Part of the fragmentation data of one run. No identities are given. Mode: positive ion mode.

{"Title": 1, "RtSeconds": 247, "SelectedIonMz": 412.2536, "data": [[412.2536, 52], [395.2277, 100], [388.2083, 31], [387.2141, 62], [370.2020, 31], [369.1958, 70], [364.1892, 31], [330.0646, 31], [328.1671, 59], [327.2032, 35], [310.1569, 60], [283.9060, 43], [272.1658, 31], [271.1530, 76], [268.1097, 42], [254.0961, 49], [251.1015, 41], [221.1353, 36], [211.1401, 40], [184.0697, 38], [177.1090, 73], [172.1281, 32]]}

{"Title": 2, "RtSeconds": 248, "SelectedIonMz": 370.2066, "data": [[357.1640, 20], [355.2359, 22], [355.1939, 18], [331.0802, 17], [326.0232, 22], [293.8464, 16], [283.8154, 25], [282.1246, 17], [258.9554, 35], [253.9978, 18], [248.8553, 17], [228.1290, 41], [227.1243, 100], [226.2109, 17], [225.1183, 27], [225.0422, 21], [212.0459, 18], [197.1248, 23], [194.1107, 23], [177.1080, 18], [170.1145, 38], [165.0860, 23]]}

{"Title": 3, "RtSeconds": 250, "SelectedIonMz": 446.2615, "data": [[336.9006, 41], [332.1398, 42], [316.9493, 51], [309.1499, 43], [304.1201, 39], [284.8547, 48], [283.0746, 45], [277.0180, 43], [267.1345, 79], [239.1103, 39], [234.9881, 59], [232.0602, 42], [217.0238, 60], [211.1385, 100], [197.0450, 61], [194.1116, 70], [187.1021, 59], [178.1123, 40], [177.1061, 41], [171.0734, 44], [155.1006, 64], [149.0189, 69]]}

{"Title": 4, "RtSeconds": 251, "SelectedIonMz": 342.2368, "data": [[342.2365, 10], [328.1985, 9], [327.2019, 12], [326.2937, 10], [325.2914, 45], [304.0392, 11], [302.0163, 14], [300.0876, 9], [296.2577, 13], [284.2922, 13], [282.2770, 46], [279.2292, 9], [262.0251, 11], [247.2401, 10], [229.1527, 20], [211.1402, 9], [199.1761, 10], [183.1462, 16], [177.1064, 9], [173.1322, 18], [172.1283, 100], [155.1021, 53]]}

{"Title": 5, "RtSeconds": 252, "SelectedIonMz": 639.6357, "data": [[639.6317, 100], [636.2994, 2], [623.4437, 2], [605.4272, 5], [602.2370, 2], [595.1919, 2], [545.1111, 2], [520.9625, 2], [508.3228, 2], [507.3179, 7], [494.1205, 2], [484.8480, 2], [459.9940, 2], [424.1129, 2], [405.3242, 4], [375.1995, 2], [336.1140, 2], [330.3258, 2], [329.3226, 12], [313.3143, 2], [311.3120, 4], [149.0389, 2]]}

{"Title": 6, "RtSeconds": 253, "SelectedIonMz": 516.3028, "data": [[499.2698, 18], [347.9970, 17], [288.1502, 21], [263.1396, 19], [261.1320, 41], [256.2603, 25], [249.9910, 18], [245.1843, 16], [243.1195, 50], [239.1482, 20], [217.1025, 96], [211.1401, 18], [199.0931, 25], [195.1189, 93], [186.0838, 17], [177.1072, 48], [173.0759, 20], [158.0878, 17], [155.0650, 100], [134.0857, 20], [133.0815, 58], [129.0483, 26]]}

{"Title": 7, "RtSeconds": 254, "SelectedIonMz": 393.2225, "data": [[393.2228, 12], [357.2005, 7], [309.1790, 9], [274.1825, 15], [273.1790, 100], [231.1669, 22]]}

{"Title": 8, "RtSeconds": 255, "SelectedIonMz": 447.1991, "data": [[447.2004, 100], [445.4155, 21], [445.2631, 19], [443.4123, 22], [430.2086, 31], [429.2325, 44], [429.1884, 30], [429.0840, 17], [427.1284, 16], [415.2009, 16], [413.1722, 17], [408.2097, 18], [358.0023, 19], [348.9758, 21], [346.1161, 17], [341.1737, 17], [332.9551, 73], [325.2088, 16], [262.0268, 49], [211.1410, 40], [194.1125, 33], [187.1020, 21]]}

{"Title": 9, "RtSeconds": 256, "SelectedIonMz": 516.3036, "data": [[499.2767, 27], [411.2216, 10], [331.1750, 8], [305.1581, 44], [287.1473, 21], [283.1748, 8], [261.1312, 100], [243.1205, 31], [239.1456, 9], [221.1359, 13], [217.1036, 14], [199.0927, 42], [195.1177, 11], [177.1080, 59], [175.0918, 21], [173.0767, 15], [155.0655, 77], [137.0538, 13], [133.0806, 85], [131.0651, 10], [129.0493, 10], [125.0545, 15]]}

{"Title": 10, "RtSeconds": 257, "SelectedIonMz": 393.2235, "data": [[329.1774, 6], [311.1651, 8], [310.1838, 6], [309.1786, 22], [309.1495, 15], [307.1516, 6], [273.1797, 31], [262.0283, 10], [258.0647, 6], [244.1150, 6], [231.1678, 7], [230.1360, 40], [220.9941, 7], [216.1201, 9], [212.1253, 12], [194.1129, 6], [194.0764, 8], [164.1034, 11], [150.0221, 9], [149.0188, 56], [129.1049, 11], [128.1015, 100]]}

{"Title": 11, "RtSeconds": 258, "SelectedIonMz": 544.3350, "data": [[544.3369, 25], [500.2787, 23], [499.2779, 100], [455.2492, 12], [349.1862, 21], [305.1586, 27], [287.1471, 46], [261.1327, 14], [257.1371, 23], [243.1200, 25], [239.1459, 25], [228.1306, 13], [217.1026, 18], [199.0914, 33], [195.1190, 15], [186.1187, 19], [177.1091, 29], [175.0925, 32], [173.0770, 19], [155.0653, 52], [151.0921, 17], [133.0807, 57]]}

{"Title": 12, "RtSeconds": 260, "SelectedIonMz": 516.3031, "data": [[499.2764, 57], [455.2505, 18], [349.1847, 13], [331.1743, 16], [305.1582, 39], [287.1473, 58], [261.1313, 28], [257.1359, 17], [243.1196, 42], [239.1460, 24], [219.1187, 16], [217.1036, 18], [199.0928, 30], [195.1187, 56], [177.1076, 79], [175.0920, 39], [173.0765, 43], [155.0653, 88], [151.0916, 22], [133.0806, 100], [131.0655, 14], [125.0546, 18]]}

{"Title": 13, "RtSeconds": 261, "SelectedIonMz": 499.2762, "data": [[497.2382, 100], [287.1452, 5], [283.1737, 5], [243.1187, 5], [239.1450, 4], [221.1333, 4], [195.1187, 7], [177.1082, 22], [175.0922, 5], [155.0656, 8], [133.0809, 40]]}

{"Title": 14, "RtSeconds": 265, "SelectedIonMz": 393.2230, "data": [[347.1870, 10], [329.1790, 11], [311.1652, 37], [309.1809, 14], [309.1494, 23], [296.9962, 10], [273.1774, 37], [256.9849, 10], [231.1654, 13], [227.1724, 11], [222.1112, 9], [216.1203, 39], [198.1084, 31], [195.0845, 9], [180.0968, 13], [174.1083, 26], [166.0817, 13], [154.9147, 12], [150.0892, 9], [149.0189, 100], [148.1086, 11], [120.0771, 11]]}

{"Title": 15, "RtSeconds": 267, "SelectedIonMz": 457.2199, "data": [[453.3425, 9], [373.1737, 14], [338.1812, 7], [337.1748, 8], [295.1639, 8], [291.1681, 6], [280.1169, 16], [278.1378, 7], [273.1617, 7], [243.0496, 6], [242.0452, 9], [239.1033, 6], [194.1135, 7], [179.0847, 10], [178.0821, 100], [177.1074, 9], [172.1282, 11], [157.0813, 6], [155.1021, 11], [136.0712, 13], [133.0800, 6], [132.0981, 7]]}

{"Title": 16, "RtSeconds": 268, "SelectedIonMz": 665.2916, "data": [[665.2914, 49], [649.3654, 33], [637.2778, 13], [636.7746, 16], [636.2734, 29], [635.7739, 39], [607.3959, 8], [556.9072, 7], [486.2457, 14], [456.7263, 6], [455.2466, 6], [383.2292, 8], [380.9688, 7], [360.1015, 9], [359.0999, 100], [313.1477, 9], [243.1193, 7], [194.1120, 7], [177.1085, 7], [147.0865, 37], [133.0802, 10], [111.0384, 6]]}

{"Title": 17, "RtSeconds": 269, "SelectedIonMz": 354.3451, "data": [[352.2626, 53], [280.1327, 60], [267.0837, 88], [226.0504, 72], [225.0456, 60], [223.1044, 82], [218.8020, 54], [211.1407, 82], [208.0148, 52], [197.0456, 56], [194.1125, 98], [188.0112, 61], [171.9396, 50], [169.1366, 66], [169.0113, 53], [162.0487, 82], [155.1176, 87], [155.0998, 100], [142.9735, 60], [140.9833, 53], [140.0657, 71], [127.0884, 86]]}

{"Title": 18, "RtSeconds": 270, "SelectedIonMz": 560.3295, "data": [[544.3093, 9], [543.3034, 24], [349.1853, 9], [305.1575, 43], [287.1477, 34], [262.1352, 15], [261.1310, 99], [243.1194, 40], [239.1452, 9], [221.1350, 11], [217.1036, 17], [199.0926, 41], [195.1183, 12], [177.1077, 76], [175.0923, 18], [173.0760, 16], [156.0696, 10], [155.0655, 74], [133.0804, 100], [131.0649, 12], [129.0494, 9], [125.0541, 9]]}

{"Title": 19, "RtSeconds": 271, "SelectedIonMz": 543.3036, "data": [[305.1578, 16], [287.1466, 23], [262.0281, 8], [261.1295, 21], [244.1238, 7], [243.1204, 27], [229.1140, 20], [219.1191, 7], [215.0994, 6], [199.0928, 31], [195.1177, 12], [187.1031, 16], [177.1077, 32], [175.0918, 21], [173.0772, 19], [156.0692, 8], [155.0655, 57], [151.0913, 7], [137.0544, 7], [133.0805, 100], [127.0329, 8], [125.0543, 13]]}

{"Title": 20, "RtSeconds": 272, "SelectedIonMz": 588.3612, "data": [[588.3620, 33], [544.3065, 51], [543.3043, 88], [499.2763, 28], [455.2488, 23], [349.1842, 28], [331.1743, 22], [305.1576, 65], [287.1470, 64], [283.1735, 34], [261.1307, 44], [243.1200, 42], [239.1469, 34], [199.0922, 55], [195.1188, 44], [177.1075, 81], [175.0919, 46], [173.0760, 66], [155.0653, 100], [151.0910, 23], [133.0805, 100], [131.0642, 17]]}

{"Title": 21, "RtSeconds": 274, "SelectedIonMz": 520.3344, "data": [[503.3091, 4], [221.1349, 14], [178.1112, 6], [177.1077, 70], [175.0920, 6], [134.0844, 6], [133.0806, 100], [131.0648, 4]]}

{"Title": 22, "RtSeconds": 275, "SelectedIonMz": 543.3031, "data": [[541.2648, 100], [338.1878, 6], [264.0299, 4], [262.0267, 4], [243.1285, 5], [225.0421, 8], [221.1343, 7], [199.0924, 4], [194.1106, 5], [177.1083, 21], [155.0651, 6], [133.0809, 20]]}

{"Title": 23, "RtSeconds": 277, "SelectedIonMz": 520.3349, "data": [[503.3093, 6], [262.0264, 4], [221.1349, 13], [195.1182, 4], [178.1110, 8], [177.1077, 73], [175.0926, 5], [155.0649, 4], [134.0852, 9], [133.0806, 100], [131.0651, 6]]}

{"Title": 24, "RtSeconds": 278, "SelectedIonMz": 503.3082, "data": [[425.7407, 32], [377.9412, 36], [348.0719, 36], [309.1496, 48], [308.0490, 35], [296.9944, 46], [286.1410, 43], [268.2959, 36], [262.0258, 68], [255.1310, 32], [244.0592, 100], [241.1882, 40], [233.0364, 41], [230.1360, 33], [215.1340, 49], [197.1237, 36], [188.0859, 34], [177.1068, 42], [172.1283, 54], [136.0714, 43], [133.0797, 32], [117.0862, 38]]}

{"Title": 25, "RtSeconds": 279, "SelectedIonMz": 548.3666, "data": [[529.2966, 64], [503.3065, 63], [414.9516, 59], [386.1775, 64], [323.2278, 55], [309.1108, 64], [300.1534, 90], [297.1244, 64], [294.0951, 61], [287.0827, 70], [256.0160, 58], [247.1304, 58], [238.0494, 57], [236.1083, 55], [231.0425, 55], [226.0467, 58], [225.0427, 72], [214.0866, 66], [194.1113, 86], [177.1069, 100], [167.0751, 61], [155.0642, 69]]}

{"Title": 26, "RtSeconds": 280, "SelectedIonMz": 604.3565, "data": [[588.3334, 9], [587.3300, 25], [349.1857, 12], [331.1740, 16], [305.1581, 56], [287.1472, 37], [283.1736, 11], [261.1312, 43], [243.1203, 34], [239.1460, 19], [221.1349, 18], [217.1041, 18], [199.0928, 39], [195.1185, 16], [177.1080, 91], [175.0921, 26], [173.0764, 35], [155.0655, 75], [151.0914, 12], [133.0806, 100], [131.0649, 11], [125.0545, 9]]}

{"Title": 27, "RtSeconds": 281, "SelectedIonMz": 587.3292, "data": [[585.2910, 11], [331.1743, 14], [305.1574, 12], [287.1476, 36], [283.1740, 6], [261.1310, 10], [243.1195, 25], [239.1459, 12], [217.1020, 8], [199.0928, 28], [195.1187, 22], [177.1079, 44], [175.0920, 22], [173.0762, 32], [156.0686, 7], [155.0656, 63], [151.0918, 9], [137.0546, 9], [134.0842, 7], [133.0807, 100], [131.0655, 9], [125.0541, 11]]}

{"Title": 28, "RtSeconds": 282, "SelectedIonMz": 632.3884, "data": [[632.3893, 51], [588.3333, 15], [587.3282, 72], [437.2396, 17], [349.1856, 19], [305.1569, 42], [287.1467, 55], [283.1742, 18], [261.1312, 44], [243.1200, 24], [239.1461, 57], [221.1344, 21], [219.1180, 19], [217.1038, 34], [199.0920, 17], [195.1191, 38], [194.1118, 22], [177.1077, 86], [175.0921, 24], [173.0771, 41], [155.0652, 77], [133.0807, 100]]}

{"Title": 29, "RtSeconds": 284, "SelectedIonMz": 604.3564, "data": [[587.3292, 24], [543.3041, 13], [375.2014, 18], [349.1857, 13], [331.1722, 27], [305.1568, 30], [287.1471, 48], [283.1737, 21], [261.1304, 25], [243.1200, 21], [239.1454, 33], [221.1354, 14], [217.1043, 20], [199.0926, 25], [195.1182, 34], [177.1074, 100], [175.0916, 27], [173.0768, 26], [155.0658, 64], [151.0916, 15], [133.0804, 89], [131.0646, 15]]}

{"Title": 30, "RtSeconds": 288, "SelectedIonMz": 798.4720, "data": [[419.2281, 9], [375.2000, 20], [332.1763, 7], [331.1742, 29], [288.1519, 11], [287.1470, 84], [283.1722, 9], [269.1380, 9], [245.1350, 8], [244.1220, 10], [243.1202, 100], [239.1462, 17], [221.1351, 11], [201.1073, 15], [200.0952, 12], [199.0926, 71], [195.1183, 12], [177.1078, 40], [175.0923, 14], [157.0803, 6], [155.0656, 17], [133.0809, 42]]}

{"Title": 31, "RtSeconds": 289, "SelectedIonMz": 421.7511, "data": [[418.6852, 59], [357.2051, 82], [354.8721, 31], [341.1997, 37], [339.1963, 100], [311.1239, 34], [308.0437, 28], [299.1691, 29], [295.1933, 28], [282.2749, 48], [276.1306, 29], [262.0278, 45], [245.0644, 31], [239.1474, 54], [222.1061, 37], [211.1409, 28], [211.0525, 27], [210.1013, 28], [209.1239, 67], [194.1115, 53], [185.0766, 27], [133.0811, 54]]}

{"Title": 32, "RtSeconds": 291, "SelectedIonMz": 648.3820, "data": [[631.3558, 26], [375.1998, 21], [349.1857, 12], [331.1749, 25], [327.2002, 10], [305.1577, 28], [287.1469, 45], [283.1731, 27], [261.1306, 29], [243.1198, 45], [239.1457, 29], [221.1352, 22], [219.1185, 12], [217.1035, 15], [199.0922, 37], [195.1184, 35], [177.1079, 100], [175.0925, 29], [173.0762, 39], [155.0653, 73], [133.0809, 95], [131.0653, 17]]}

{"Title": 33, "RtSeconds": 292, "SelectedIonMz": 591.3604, "data": [[473.1972, 9], [444.1083, 10], [412.1454, 7], [399.0837, 8], [397.0903, 7], [377.9434, 11], [279.0302, 8], [262.0292, 9], [259.0569, 10], [254.0842, 7], [217.0768, 14], [215.0719, 7], [211.1415, 18], [203.0992, 9], [201.1207, 9], [194.1140, 14], [183.1448, 9], [177.1078, 83], [172.1298, 10], [170.0769, 10], [155.1024, 10], [133.0810, 100]]}

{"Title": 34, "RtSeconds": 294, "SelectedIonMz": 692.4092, "data": [[675.3828, 20], [375.2010, 13], [349.1849, 15], [331.1737, 23], [305.1580, 35], [287.1471, 33], [283.1734, 14], [261.1309, 32], [243.1199, 27], [239.1460, 20], [221.1348, 24], [219.1191, 11], [217.1037, 16], [199.0926, 34], [195.1189, 16], [178.1106, 9], [177.1075, 100], [175.0921, 26], [173.0765, 25], [155.0654, 64], [133.0806, 95], [131.0651, 9]]}

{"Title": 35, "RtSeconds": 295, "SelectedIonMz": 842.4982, "data": [[375.2018, 20], [332.1808, 8], [331.1743, 48], [327.1984, 7], [313.1621, 6], [289.1575, 6], [288.1504, 17], [287.1476, 79], [283.1750, 13], [244.1240, 11], [243.1199, 100], [239.1462, 30], [221.1357, 8], [219.1197, 11], [201.1082, 7], [199.0930, 41], [195.1177, 8], [177.1075, 47], [175.0921, 11], [155.0655, 15], [133.0808, 51], [111.0400, 6]]}

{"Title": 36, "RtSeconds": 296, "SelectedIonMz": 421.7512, "data": [[420.2486, 58], [392.2164, 53], [361.2817, 39], [357.2065, 55], [354.8691, 53], [350.2067, 38], [340.1955, 38], [339.1974, 79], [337.1948, 39], [331.1750, 39], [239.1470, 64], [227.0975, 49], [225.0412, 47], [219.1162, 41], [211.1393, 62], [200.0962, 42], [195.1191, 71], [194.1097, 100], [177.1082, 70], [151.0909, 55], [149.0192, 68], [133.0814, 61]]}

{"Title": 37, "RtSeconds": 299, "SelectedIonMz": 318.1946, "data": [[279.2312, 21], [264.0272, 20], [262.0268, 80], [257.2637, 20], [256.2603, 85], [246.0560, 36], [242.0458, 20], [240.8209, 19], [236.8297, 46], [234.8800, 24], [229.1388, 20], [225.0424, 45], [213.0899, 24], [210.0778, 24], [189.0673, 21], [188.0693, 44], [173.1304, 28], [172.1288, 100], [166.9982, 19], [155.1010, 59], [133.0789, 22], [125.0936, 20]]}

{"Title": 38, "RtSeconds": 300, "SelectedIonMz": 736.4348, "data": [[719.4093, 15], [375.2004, 12], [349.1850, 12], [331.1742, 18], [305.1579, 21], [287.1466, 33], [283.1733, 14], [261.1306, 29], [243.1199, 26], [239.1461, 16], [221.1349, 21], [219.1193, 10], [217.1034, 18], [199.0925, 31], [195.1186, 15], [178.1113, 10], [177.1077, 100], [175.0923, 22], [173.0765, 29], [155.0653, 51], [133.0806, 96], [131.0645, 9]]}

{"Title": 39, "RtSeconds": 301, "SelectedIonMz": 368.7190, "data": [[367.1858, 18], [287.1482, 19], [283.1742, 36], [261.1319, 26], [243.1193, 22], [239.1463, 19], [219.1202, 25], [217.1037, 19], [199.0932, 24], [197.1069, 16], [195.1152, 19], [194.1110, 69], [188.1005, 20], [177.1077, 55], [175.0918, 46], [173.0764, 24], [166.0865, 36], [155.0661, 40], [144.0729, 25], [133.0807, 100], [131.0652, 17], [122.0596, 17]]}

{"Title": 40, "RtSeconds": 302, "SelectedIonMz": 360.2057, "data": [[325.2909, 5], [261.1308, 5], [227.0566, 5], [225.0424, 5], [221.1346, 14], [194.1113, 12], [186.1431, 6], [177.1075, 100], [175.0914, 12], [172.1287, 5], [170.1145, 8], [169.1183, 4], [168.0995, 9], [166.0854, 7], [155.0946, 46], [146.0885, 29], [144.0729, 7], [134.0833, 11], [133.0804, 92], [131.0655, 5], [124.0755, 30], [122.0588, 5]]}

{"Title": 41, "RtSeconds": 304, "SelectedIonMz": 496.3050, "data": [[479.7802, 38], [479.2788, 79], [375.2007, 36], [371.2274, 44], [331.1743, 53], [327.2003, 55], [294.1656, 32], [287.1471, 92], [283.1734, 64], [272.1523, 30], [250.1384, 35], [243.1198, 100], [239.1458, 91], [228.1246, 41], [221.1348, 27], [199.0928, 60], [195.1188, 76], [177.1078, 89], [175.0917, 24], [155.0653, 28], [151.0917, 24], [133.0806, 87]]}

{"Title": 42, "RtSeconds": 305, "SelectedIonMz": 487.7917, "data": [[415.2536, 15], [375.2019, 21], [371.2270, 43], [331.1740, 56], [328.2035, 14], [327.1997, 51], [288.1496, 17], [287.1465, 62], [283.1732, 64], [244.1227, 14], [243.1198, 88], [239.1460, 65], [228.1251, 15], [221.1343, 24], [219.1192, 25], [199.0928, 53], [195.1187, 82], [177.1076, 100], [175.0916, 30], [155.0651, 20], [151.0912, 17], [133.0806, 85]]}

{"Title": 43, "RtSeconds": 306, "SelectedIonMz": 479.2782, "data": [[419.2278, 12], [415.2558, 12], [375.2007, 26], [371.2275, 31], [331.1746, 35], [327.1997, 36], [305.1573, 12], [288.1494, 14], [287.1471, 57], [283.1736, 43], [244.1223, 14], [243.1196, 59], [239.1459, 66], [221.1368, 20], [219.1182, 18], [199.0922, 38], [195.1188, 39], [177.1077, 100], [175.0917, 20], [155.0656, 21], [151.0914, 25], [133.0806, 97]]}

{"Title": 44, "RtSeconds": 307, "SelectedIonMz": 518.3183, "data": [[501.7936, 37], [501.2922, 84], [415.2540, 26], [375.2011, 34], [371.2268, 47], [331.1741, 51], [327.2001, 54], [294.1652, 24], [287.1471, 81], [283.1734, 63], [272.1522, 31], [250.1381, 33], [243.1196, 89], [239.1460, 79], [228.1244, 32], [221.1349, 28], [199.0924, 50], [195.1184, 74], [177.1077, 100], [175.0920, 23], [155.0651, 23], [133.0805, 78]]}

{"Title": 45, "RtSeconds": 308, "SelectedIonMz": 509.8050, "data": [[459.2803, 14], [419.2280, 20], [415.2538, 24], [375.2014, 32], [371.2276, 41], [331.1739, 45], [327.2003, 53], [287.1472, 70], [283.1733, 63], [250.1383, 14], [243.1200, 67], [239.1462, 65], [228.1245, 16], [221.1345, 23], [219.1192, 20], [206.1115, 13], [199.0923, 49], [195.1188, 67], [177.1077, 100], [175.0926, 22], [155.0652, 26], [133.0804, 85]]}

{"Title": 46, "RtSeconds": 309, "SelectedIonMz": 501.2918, "data": [[487.3119, 14], [419.2269, 14], [415.2533, 15], [375.1997, 20], [371.2273, 29], [331.1739, 42], [327.2009, 35], [287.1467, 62], [283.1735, 40], [250.1387, 10], [244.1229, 11], [243.1195, 62], [239.1465, 59], [221.1346, 28], [199.0925, 41], [195.1188, 42], [177.1077, 100], [175.0922, 19], [157.0811, 12], [155.0650, 19], [151.0913, 17], [133.0805, 81]]}

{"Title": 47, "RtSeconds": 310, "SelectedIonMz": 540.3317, "data": [[523.8071, 34], [523.3055, 64], [419.2281, 22], [415.2537, 33], [375.2009, 30], [371.2271, 48], [331.1740, 56], [327.2001, 58], [294.1653, 24], [287.1470, 81], [283.1731, 67], [272.1523, 31], [250.1383, 27], [243.1198, 73], [239.1458, 83], [228.1245, 24], [221.1347, 33], [219.1188, 22], [199.0925, 37], [195.1186, 71], [177.1077, 100], [133.0805, 80]]}

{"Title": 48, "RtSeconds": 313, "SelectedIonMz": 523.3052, "data": [[415.2537, 26], [375.2010, 21], [371.2264, 29], [331.1743, 34], [327.1997, 42], [287.1472, 57], [284.1764, 11], [283.1737, 41], [265.1635, 11], [243.1198, 55], [239.1461, 70], [221.1353, 24], [219.1192, 22], [201.1086, 11], [199.0922, 34], [195.1190, 57], [178.1113, 11], [177.1075, 97], [175.0919, 23], [155.0654, 27], [151.0913, 18], [133.0805, 100]]}

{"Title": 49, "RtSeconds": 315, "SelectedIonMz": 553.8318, "data": [[463.2545, 13], [459.2811, 27], [419.2284, 22], [415.2538, 29], [375.2011, 31], [371.2270, 54], [331.1743, 57], [327.2003, 51], [287.1478, 66], [283.1736, 69], [265.1623, 14], [243.1198, 60], [239.1460, 81], [228.1248, 18], [221.1348, 31], [219.1191, 17], [199.0924, 36], [195.1189, 55], [177.1077, 100], [175.0922, 20], [155.0658, 20], [133.0806, 92]]}

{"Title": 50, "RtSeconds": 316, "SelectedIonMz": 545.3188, "data": [[531.3395, 29], [419.2313, 13], [415.2540, 22], [375.1998, 25], [371.2277, 26], [331.1743, 29], [327.2003, 29], [287.1471, 49], [283.1735, 45], [243.1203, 44], [239.1462, 51], [221.1350, 22], [219.1192, 22], [199.0927, 27], [195.1184, 34], [178.1112, 12], [177.1078, 100], [175.0919, 25], [157.0812, 12], [155.0657, 12], [133.0806, 78], [131.0648, 10]]}

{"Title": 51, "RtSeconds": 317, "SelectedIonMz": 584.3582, "data": [[567.8337, 19], [567.3320, 36], [459.2810, 22], [419.2283, 21], [415.2545, 36], [375.2010, 37], [371.2274, 46], [331.1744, 47], [327.2002, 51], [294.1653, 16], [287.1472, 58], [283.1733, 65], [243.1199, 53], [239.1461, 75], [228.1246, 17], [221.1349, 29], [219.1192, 17], [199.0927, 29], [195.1188, 54], [177.1078, 100], [175.0920, 18], [133.0807, 79]]}

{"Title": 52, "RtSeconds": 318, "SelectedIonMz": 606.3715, "data": [[589.8475, 27], [589.3460, 45], [459.2815, 20], [419.2282, 25], [415.2547, 33], [375.2014, 34], [371.2275, 43], [331.1745, 48], [327.2004, 52], [294.1659, 22], [287.1474, 64], [283.1735, 65], [272.1527, 22], [250.1385, 22], [243.1200, 52], [239.1460, 73], [228.1246, 20], [221.1350, 36], [199.0927, 28], [195.1188, 48], [177.1078, 100], [133.0808, 79]]}

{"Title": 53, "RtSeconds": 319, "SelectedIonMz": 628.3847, "data": [[611.8611, 24], [611.3590, 39], [419.2285, 22], [415.2550, 30], [375.2013, 34], [371.2275, 35], [331.1745, 43], [327.2007, 49], [294.1652, 22], [287.1472, 53], [283.1736, 62], [272.1526, 25], [250.1384, 24], [243.1202, 42], [239.1460, 61], [221.1350, 36], [219.1193, 20], [199.0927, 24], [195.1188, 37], [177.1079, 100], [175.0923, 19], [133.0806, 77]]}

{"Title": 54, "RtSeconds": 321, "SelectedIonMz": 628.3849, "data": [[611.8603, 25], [611.3588, 37], [459.2807, 23], [419.2281, 24], [415.2540, 35], [375.2012, 33], [371.2273, 39], [331.1742, 46], [327.2002, 54], [294.1654, 18], [287.1469, 56], [283.1732, 61], [272.1522, 22], [250.1382, 21], [243.1197, 44], [239.1459, 67], [228.1246, 18], [221.1349, 36], [199.0927, 24], [195.1186, 41], [177.1078, 100], [133.0806, 76]]}

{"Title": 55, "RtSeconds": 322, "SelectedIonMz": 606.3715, "data": [[589.3447, 26], [463.2538, 16], [459.2808, 29], [419.2281, 25], [415.2545, 34], [375.2010, 30], [371.2271, 45], [331.1742, 42], [327.2003, 51], [287.1469, 46], [283.1734, 56], [265.1621, 16], [243.1198, 40], [239.1459, 61], [221.1347, 32], [219.1197, 18], [199.0923, 18], [195.1188, 37], [177.1077, 100], [175.0921, 19], [155.0654, 14], [133.0807, 82]]}

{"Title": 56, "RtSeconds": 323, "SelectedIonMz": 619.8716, "data": [[503.3065, 14], [463.2554, 17], [459.2815, 26], [419.2282, 24], [415.2539, 38], [375.2008, 41], [371.2272, 50], [331.1740, 47], [327.2006, 56], [287.1468, 48], [283.1735, 69], [265.1627, 25], [243.1196, 47], [239.1459, 58], [221.1347, 42], [219.1187, 20], [199.0929, 20], [195.1188, 40], [177.1075, 100], [175.0918, 25], [155.0653, 15], [133.0805, 74]]}

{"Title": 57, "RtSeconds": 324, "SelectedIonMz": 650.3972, "data": [[633.8736, 16], [633.3715, 24], [463.2544, 15], [459.2809, 26], [419.2278, 25], [415.2543, 36], [375.2009, 33], [371.2275, 43], [331.1743, 41], [327.2003, 52], [287.1471, 47], [283.1733, 60], [265.1623, 17], [243.1199, 37], [239.1459, 61], [221.1349, 39], [219.1192, 17], [199.0922, 21], [195.1187, 34], [177.1077, 100], [175.0920, 16], [133.0805, 71]]}

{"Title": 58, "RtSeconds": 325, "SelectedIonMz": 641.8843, "data": [[639.6310, 19], [463.2535, 15], [459.2800, 23], [419.2284, 22], [415.2534, 35], [375.2009, 29], [371.2274, 38], [331.1741, 32], [327.2003, 39], [287.1467, 48], [283.1730, 59], [265.1634, 14], [250.1378, 14], [243.1203, 36], [239.1456, 52], [221.1350, 37], [219.1191, 17], [199.0923, 21], [195.1192, 26], [177.1076, 100], [175.0923, 16], [133.0806, 69]]}

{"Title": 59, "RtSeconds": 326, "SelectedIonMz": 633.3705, "data": [[619.3922, 30], [459.2805, 14], [419.2278, 14], [415.2550, 19], [375.2008, 26], [371.2266, 32], [331.1736, 32], [328.2040, 13], [327.2009, 40], [287.1472, 35], [283.1740, 39], [243.1205, 26], [239.1461, 39], [221.1350, 31], [219.1194, 14], [199.0924, 21], [195.1189, 22], [178.1104, 15], [177.1078, 100], [175.0919, 21], [155.0655, 12], [133.0802, 95]]}

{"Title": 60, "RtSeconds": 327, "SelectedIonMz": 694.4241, "data": [[677.3981, 22], [503.3073, 16], [463.2551, 19], [459.2810, 23], [419.2276, 24], [415.2541, 29], [375.2007, 32], [371.2271, 42], [331.1739, 35], [327.2002, 46], [287.1471, 39], [283.1731, 51], [272.1524, 15], [265.1620, 20], [243.1199, 32], [239.1457, 50], [221.1346, 39], [219.1191, 17], [199.0925, 17], [195.1187, 24], [177.1077, 100], [133.0806, 67]]}

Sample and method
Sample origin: Aspergillus nidulans
Mass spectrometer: impact II
Method: Bruker impact II
Medium: AF6
Strain: FGSC A4
Data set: Aspergillus nidulans FGSC A4 in different media
